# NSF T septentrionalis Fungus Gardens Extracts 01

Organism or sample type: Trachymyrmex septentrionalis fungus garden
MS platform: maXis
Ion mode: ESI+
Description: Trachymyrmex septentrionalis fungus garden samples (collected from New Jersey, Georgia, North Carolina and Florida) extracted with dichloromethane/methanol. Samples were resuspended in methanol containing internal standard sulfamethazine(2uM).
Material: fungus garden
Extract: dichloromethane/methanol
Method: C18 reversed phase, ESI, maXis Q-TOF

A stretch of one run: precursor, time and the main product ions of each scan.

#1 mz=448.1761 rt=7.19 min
232.0406 5
265.1255 3
404.1860 56
405.1894 12
406.1870 4
428.4232 3
448.1750 100

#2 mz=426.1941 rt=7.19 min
167.9967 9
172.0391 12
175.0316 10
181.0357 9
184.0442 55
185.1337 16
186.0386 10
187.0598 8
198.0590 21
198.1256 10
202.1017 8
205.0901 9
207.0563 9
210.0568 48
213.1731 11
217.1138 8
228.0679 83
235.2498 8
240.1392 12
251.1173 8
254.0401 8
254.1748 26
256.0616 11
258.0471 12
260.1464 10
269.2122 8
272.0596 100
301.0616 11
307.1639 9
324.2773 12
337.0891 11
355.1576 8
372.2848 12
382.2056 50
384.1936 9
393.1887 8

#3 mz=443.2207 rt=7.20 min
184.0419 17
186.0352 4
198.0599 6
210.0586 51
228.0690 44
229.0727 12
254.1746 16
270.0760 4
272.0591 100
273.0600 17
274.0548 4
382.2033 57
383.2087 21

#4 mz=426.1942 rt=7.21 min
172.0418 7
173.0298 9
181.0675 7
181.1105 7
184.0422 52
185.1038 7
198.0595 26
199.0686 11
209.1333 7
210.0567 59
211.1045 12
212.0655 8
212.1193 10
216.0906 9
228.0697 81
229.1035 7
231.1718 6
233.0295 10
254.1770 11
257.0547 7
258.1621 7
270.0816 6
272.0569 100
273.0644 21
274.0547 10
280.2931 9
284.1336 7
292.1356 7
324.1591 7
344.1261 7
366.1011 7
382.2039 26
383.1988 7
393.1935 9
408.3442 12
410.2533 6

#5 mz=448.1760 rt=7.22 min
191.1447 4
232.0433 5
300.0532 4
404.1860 76
405.1883 14
448.1757 100

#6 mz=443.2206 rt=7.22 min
184.0402 20
198.0582 6
210.0574 52
228.0681 31
229.0697 6
254.1761 15
256.0646 5
272.0580 100
273.0639 8
382.2072 37
383.2101 13

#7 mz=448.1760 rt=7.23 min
191.1424 16
199.1101 3
209.0957 3
227.1067 5
232.0414 3
260.0192 3
269.1504 4
283.1689 2
300.0498 16
301.0538 4
404.1864 44
405.1877 12
406.1824 4
448.1752 100

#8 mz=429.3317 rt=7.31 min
192.9885 17
198.1859 15
207.0012 13
219.0054 29
220.0097 17
220.9993 35
234.0174 39
235.0228 47
235.2411 19
236.0092 64
247.0039 17
247.9997 38
250.0094 13
261.1879 14
262.0116 54
263.0115 53
264.0042 54
273.0575 14
273.1435 12
282.2784 44
299.0566 18
300.0694 18
301.0603 36
302.0823 18
316.0969 26
317.0962 25
318.0898 15
330.0759 22
331.0679 28
344.0873 57
345.0907 100
346.0851 27
393.1945 15
393.3134 28
411.2280 13
411.3196 15

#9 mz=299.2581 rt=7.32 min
173.1339 15
183.9830 5
185.1304 17
193.1227 11
197.1429 5
199.1482 13
210.1400 4
221.2207 5
230.1511 5
237.1236 5
237.1580 4
241.0811 5
241.2018 6
242.2468 100
243.1165 5
243.2481 8
253.2045 4
255.2042 13
257.1453 6
263.2308 5
265.0987 6
267.0922 4
279.1053 5

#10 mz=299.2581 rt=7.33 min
171.1207 12
173.1393 9
174.1360 7
185.1308 10
199.1533 17
207.0764 13
211.1497 10
213.1682 15
224.1249 11
235.2444 10
242.2477 100
253.1885 13
255.2090 35
257.1355 8
259.0970 8
280.2061 10
281.0933 14
283.0260 6
297.1608 8

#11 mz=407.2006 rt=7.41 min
167.9968 6
181.0605 6
191.1436 80
192.1440 5
211.1469 6
214.0978 10
214.1873 7
215.0852 7
223.0998 12
225.0427 6
225.0913 51
225.1312 5
237.0961 6
239.1004 8
239.1423 38
240.1470 14
248.1164 5
251.1079 100
251.1656 7
252.1105 16
262.1300 7
265.1615 5
266.1412 5
271.1329 6
303.1354 73
304.1444 9
304.2859 7
329.1550 36
329.2396 5
334.2022 7
353.2902 7
362.3023 5
363.1432 7
373.1371 5
405.2943 6
407.2007 33

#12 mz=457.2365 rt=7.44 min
169.0958 15
181.0583 16
183.1122 15
184.0396 14
191.1420 16
195.1146 19
197.0939 14
199.1465 41
202.0233 21
206.1295 14
208.1755 16
210.0551 40
211.0653 14
228.0664 32
234.1325 13
247.2129 21
259.1494 17
262.0836 14
268.1518 18
271.2016 18
272.0589 100
273.1906 19
292.0656 18
292.2339 14
303.2035 19
324.2001 16
337.0500 18
342.8146 14
346.1763 22
379.1891 16
383.0251 16
395.1680 24
396.2291 18
414.3982 20
437.3055 15
442.4453 18

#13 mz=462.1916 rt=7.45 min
178.1443 12
181.1252 18
185.1329 13
186.1333 14
188.0508 14
212.0619 12
214.0917 20
215.0981 11
231.1424 14
233.1576 17
246.0042 17
259.2024 22
271.2050 12
277.2090 20
278.2238 21
287.9841 16
307.1033 12
307.1296 12
312.1572 16
327.7204 11
333.2237 16
337.2319 12
353.1570 13
357.2691 13
378.1683 41
380.2650 12
383.3232 14
417.3518 13
418.1991 63
419.1955 11
420.1906 12
442.4443 33
446.2299 16
446.3145 11
450.2328 12
462.1869 100

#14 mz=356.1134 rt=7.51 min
164.1085 4
166.9875 5
171.1136 3
175.1100 5
179.9944 3
182.1215 9
188.1066 3
189.1288 14
190.1305 5
191.1448 3
200.1284 5
223.1541 3
238.1692 3
245.0577 3
252.1170 4
256.1431 3
257.0110 3
266.0599 5
267.0680 6
268.0779 3
269.1892 4
276.2561 3
287.1404 11
292.1914 4
293.2287 6
299.0459 3
300.0526 33
301.0563 8
302.0483 4
308.1028 5
319.2009 3
322.1146 3
323.1367 3
324.3303 4
338.3388 4
356.1113 100

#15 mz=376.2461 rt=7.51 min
209.1375 8
211.0258 9
222.0501 12
222.1402 12
227.0884 10
233.1103 19
243.1109 11
244.1075 34
245.1083 13
250.0936 8
251.1123 12
253.0147 9
264.1227 77
265.1215 9
267.0579 11
269.0590 10
291.2760 11
293.2947 13
297.1799 11
313.0887 10
316.2226 8
335.2373 11
341.1198 8
343.1078 11
343.1505 7
343.2191 14
355.2089 10
356.3018 6
359.1893 25
360.6568 5
373.2173 5
374.3527 10
374.3710 10
376.2432 100

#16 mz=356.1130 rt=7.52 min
166.9895 16
167.9977 6
175.1094 22
189.1266 17
191.1455 9
191.1705 7
195.0156 8
202.1346 7
204.0902 7
205.1076 5
206.0696 6
209.1431 7
248.0559 7
261.2184 5
265.2439 5
266.0695 5
267.0702 10
274.1253 5
277.2265 6
287.1511 6
297.1117 5
297.2303 6
300.0524 55
302.0486 10
309.2928 4
309.3406 7
310.0949 4
311.0580 7
313.2026 4
314.1124 7
317.2043 6
323.1313 10
324.3138 6
337.2043 9
341.1736 10
356.1123 100

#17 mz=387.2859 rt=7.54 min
167.9883 17
184.0608 10
219.0981 9
220.1081 10
225.2196 12
235.1282 15
236.0899 19
239.1393 19
257.2315 6
269.0912 15
271.0863 11
271.1664 9
285.1546 20
288.0392 15
289.1781 10
299.1681 13
301.1337 6
304.1671 6
305.1297 10
307.0793 11
331.1649 15
341.1757 36
341.2774 10
345.2240 11
359.1833 55
368.2878 14
369.2276 18
369.2863 14
370.3464 9
377.1917 26
378.2029 14
385.0810 13
385.2454 11
385.3544 13
387.2883 100

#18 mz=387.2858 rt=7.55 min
183.1158 12
195.1335 14
209.0937 17
212.1338 13
217.0915 9
229.0613 9
233.2225 12
250.1517 13
250.2086 11
253.1499 17
255.1145 10
257.0783 14
260.0694 9
269.0826 9
274.0861 10
275.0347 7
275.1203 10
283.1751 13
284.0466 13
286.1008 12
298.1992 12
303.0782 10
307.1723 7
324.3241 14
326.1206 10
328.1663 14
332.0497 14
335.1673 11
359.1826 15
361.1733 10
369.2691 26
371.2580 11
377.2029 17
381.1805 10
385.2385 9
387.2858 100

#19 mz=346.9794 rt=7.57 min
167.9916 5
179.9927 100
180.9959 30
181.9918 19
216.0921 8
218.1594 4
231.2068 5
257.1851 5
259.2173 5
264.1455 5
273.1383 5
273.2261 5
275.1716 8
316.1100 6
331.1286 5
346.9773 5

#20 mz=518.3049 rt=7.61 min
179.0883 4
188.1444 42
189.1461 6
228.1029 16
229.1022 4
287.1449 8
308.2029 6
310.1791 59
311.1827 9
332.1709 5
336.1943 5
391.2062 10
414.2411 100
415.2440 33
416.2545 4
518.3036 5

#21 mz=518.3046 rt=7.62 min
188.1436 60
189.1457 5
221.0645 4
228.1040 12
229.1042 6
254.1221 7
287.1403 10
308.1976 6
310.1784 63
311.1838 15
336.1926 9
391.1991 13
414.2407 100
415.2444 30
416.2473 6

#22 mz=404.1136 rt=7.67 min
174.0237 12
195.0805 10
206.0074 13
211.1116 21
212.1120 10
216.0737 11
217.0790 9
222.1038 12
223.1116 36
237.1294 24
238.1047 18
238.1285 18
242.0546 9
265.0573 58
266.0666 27
267.0708 11
275.2351 72
276.2409 14
300.0515 47
300.9683 11
301.7784 10
310.1460 11
320.2540 10
344.1168 9
356.1047 13
357.1134 28
359.1899 20
360.1958 10
361.2100 14
370.1311 26
371.1255 11
375.1686 10
377.2052 12
382.1940 9
388.2525 9
404.1144 100

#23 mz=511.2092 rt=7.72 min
169.0050 7
173.1191 8
186.1290 10
191.1445 9
199.0298 7
204.0930 11
220.1221 7
221.2270 7
235.1094 9
243.1055 8
245.1349 7
249.1290 7
259.0002 11
260.0091 10
260.1488 8
263.1319 9
266.1589 10
275.9783 16
299.1436 8
322.0865 7
331.2247 7
341.1290 9
374.1238 11
389.2549 14
390.1490 9
414.2842 8
418.2757 7
425.9890 30
427.9837 10
428.9812 7
429.9971 7
447.2890 8
449.7592 13
506.0280 7
508.2729 11
511.2073 100

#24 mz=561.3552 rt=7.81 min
191.1425 12
200.2010 24
282.2783 100
283.2814 10
301.2168 9

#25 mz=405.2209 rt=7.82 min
221.1340 4
222.1078 5
234.1070 4
249.1260 78
250.1323 11
327.1746 100
328.1794 12

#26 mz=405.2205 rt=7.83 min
179.0825 6
220.0860 6
221.0948 8
221.1333 8
234.1056 5
249.1287 89
250.1293 17
327.1743 100
328.1761 17

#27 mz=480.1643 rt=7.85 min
175.1164 12
183.1159 11
185.1353 12
197.1379 13
207.1143 14
208.1149 14
209.1439 18
211.1087 10
219.0635 11
223.0621 19
224.0665 19
225.0435 100
226.0382 24
227.0289 10
227.0708 13
239.1789 12
251.1842 10
264.0665 14
267.1776 25
268.0209 11
275.1048 10
281.0502 17
295.1670 13
299.0615 31
299.1753 11
300.0658 16
313.1777 35
314.1802 32
319.8592 12
342.1371 10
351.2277 47
355.0757 12
359.0222 11
384.3181 17
394.6985 11
399.3207 10

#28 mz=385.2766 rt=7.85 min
203.1409 8
219.1750 100
220.1795 15
293.1902 7

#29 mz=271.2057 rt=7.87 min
171.1140 32
173.1006 19
175.1164 15
183.1143 51
189.1249 57
190.1230 5
191.1347 9
191.1821 20
194.1020 18
194.2258 9
196.1185 18
197.1333 18
197.1487 18
198.1385 31
201.1229 26
202.7612 6
209.1334 16
211.1439 43
214.1379 17
215.1447 17
215.1743 17
224.0859 14
228.2312 22
229.1045 13
229.1586 73
241.1666 11
251.1815 14
255.1436 23
255.2152 14
258.1920 12
269.1986 18
271.2027 100

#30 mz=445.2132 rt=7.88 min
178.0943 11
197.1294 8
202.0735 9
203.1150 8
209.1309 8
220.0309 12
225.1450 8
230.1631 10
235.1088 8
237.0407 8
247.1631 10
255.0716 15
255.1879 12
260.1611 8
274.1801 13
291.1827 11
297.1791 16
313.1860 9
313.2762 9
315.2157 8
323.0265 14
340.1759 10
342.2740 8
363.2788 9
366.2028 12
369.2217 12
377.1711 10
386.3968 10
396.2185 9
425.2183 10
427.3330 9
428.4234 100
429.4380 10
430.3988 10
442.4038 9
443.2169 9
